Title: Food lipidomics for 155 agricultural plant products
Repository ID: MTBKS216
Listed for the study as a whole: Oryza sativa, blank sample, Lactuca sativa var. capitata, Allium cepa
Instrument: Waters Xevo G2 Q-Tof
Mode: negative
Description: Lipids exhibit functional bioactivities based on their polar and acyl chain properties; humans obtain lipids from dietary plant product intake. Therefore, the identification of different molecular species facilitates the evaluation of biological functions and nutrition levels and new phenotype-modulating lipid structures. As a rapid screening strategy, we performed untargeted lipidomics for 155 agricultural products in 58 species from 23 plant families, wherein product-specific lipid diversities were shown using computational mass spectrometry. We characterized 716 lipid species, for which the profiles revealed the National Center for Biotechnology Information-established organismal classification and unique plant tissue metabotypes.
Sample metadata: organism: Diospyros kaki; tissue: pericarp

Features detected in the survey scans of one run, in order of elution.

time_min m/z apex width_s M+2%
6.66 1051.743 1.1e2 2 -
6.67 1062.796 2.4e2 2 -
6.67 699.499 2.6e2 1 -
6.67 1061.788 1.6e2 4 -
6.68 671.475 4.7e2 1 -
6.68 1008.775 3.4e2 3 -
6.68 888.693 1.2e2 2 -
6.68 197.806 3.2e2 2 -
6.68 142.883 2.7e2 2 -
6.68 134.034 1.1e2 2 -
6.69 1007.796 2.6e2 3 -
6.69 137.012 2.0e2 1 -
6.70 136.048 2.0e2 2 -
6.70 123.059 1.2e2 2 -
6.70 299.199 4.5e2 2 -
6.70 142.888 2.2e2 1 -
6.71 137.029 1.7e2 1 -
6.71 693.451 1.2e2 5 -
6.71 670.467 1.9e2 3 -
6.71 1445.960 1.5e2 2 -
6.72 324.707 1.4e2 2 -
6.73 698.469 3.8e2 2 -
6.73 671.462 3.6e2 2 -
6.73 696.467 3.5e2 1 -
6.73 1009.793 1.9e2 2 -
6.73 159.975 1.5e2 3 -
6.73 142.885 3.6e2 4 -
6.73 1033.797 3.4e2 2 -
6.73 144.883 3.3e2 5 -
6.73 121.041 3.0e2 1 -
6.74 109.039 4.6e2 3 -
6.74 669.458 4.1e2 2 -
6.74 485.286 1.6e2 3 -
6.75 219.848 4.5e2 1 -
6.75 255.824 2.8e2 3 -
6.75 199.810 2.7e2 2 -
6.75 320.719 2.5e2 2 -
6.75 123.058 1.5e2 2 -
6.76 324.714 2.6e2 1 -
6.77 107.025 1.8e2 1 -
